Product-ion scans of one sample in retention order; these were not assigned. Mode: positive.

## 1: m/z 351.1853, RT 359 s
315.169 ... 5000
280.123 ... 5000
231.157 ... 5000
189.150 ... 5000
172.104 ... 5000
128.081 ... 2500
128.068 ... 10000
119.997 ... 2500
112.072 ... 2500
70.067 ... 2500

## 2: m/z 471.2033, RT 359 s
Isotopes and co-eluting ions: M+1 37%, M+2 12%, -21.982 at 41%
358.114 ... 10000
329.194 ... 10000
326.165 ... 5000
244.092 ... 5000
240.132 ... 5000
229.145 ... 5000
226.071 ... 5000
141.098 ... 5000
128.949 ... 5000
70.061 ... 5000

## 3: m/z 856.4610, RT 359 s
856.468 ... 10000
818.931 ... 585

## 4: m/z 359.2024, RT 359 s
359.205 ... 6001
229.128 ... 6001
158.094 ... 6001
115.081 ... 2000
114.064 ... 6001
112.081 ... 2000
86.054 ... 2000
70.069 ... 2000
70.065 ... 10000
60.055 ... 3999

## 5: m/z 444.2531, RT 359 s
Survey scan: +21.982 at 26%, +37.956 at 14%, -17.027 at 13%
444.248 ... 10000
357.181 ... 4846
215.104 ... 1615
211.112 ... 1615
198.134 ... 1615
170.132 ... 1615
169.123 ... 3230
115.084 ... 1615
87.056 ... 1615
70.068 ... 3230

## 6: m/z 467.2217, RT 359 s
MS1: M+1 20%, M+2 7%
408.087 ... 2000
339.151 ... 2000
321.142 ... 2000
304.165 ... 10000
304.153 ... 6001
298.169 ... 2000
286.162 ... 2000
286.136 ... 2000
177.971 ... 2000
158.085 ... 2000

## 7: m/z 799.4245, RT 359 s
799.432 ... 10000
710.388 ... 2979
692.380 ... 2979
611.291 ... 1489
593.262 ... 1489
542.338 ... 1489
542.296 ... 2979
542.270 ... 1489
453.210 ... 1489
180.013 ... 1489

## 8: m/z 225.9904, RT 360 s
180.111 ... 10000
120.054 ... 10000

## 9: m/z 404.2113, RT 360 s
262.133 ... 5000
244.118 ... 5000
214.122 ... 5000
191.107 ... 10000
173.083 ... 5000
169.096 ... 10000
145.095 ... 5000
143.076 ... 5000
115.084 ... 5000
112.084 ... 5000

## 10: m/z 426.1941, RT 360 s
382.166 ... 2500
355.157 ... 10000

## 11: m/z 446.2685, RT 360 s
446.273 ... 3779
429.247 ... 749
411.239 ... 749
327.092 ... 1123
305.087 ... 1488
305.070 ... 4465
253.156 ... 749
164.027 ... 10000
120.002 ... 1123
62.984 ... 374

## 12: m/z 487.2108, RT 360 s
329.187 ... 2500
305.053 ... 2500
222.095 ... 2500
204.103 ... 5000
204.087 ... 10000
168.062 ... 2500
164.024 ... 5000
138.053 ... 2500
126.055 ... 2500
104.070 ... 2500

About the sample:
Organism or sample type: Homo sapiens
Instrument: ABI Sciex 6600 TripleTOF
Genotype: wild type
Strain: PLC/PRF/5 (PLC) hepatocellular carcinoma cell line
Material: Cultured cells
Sample: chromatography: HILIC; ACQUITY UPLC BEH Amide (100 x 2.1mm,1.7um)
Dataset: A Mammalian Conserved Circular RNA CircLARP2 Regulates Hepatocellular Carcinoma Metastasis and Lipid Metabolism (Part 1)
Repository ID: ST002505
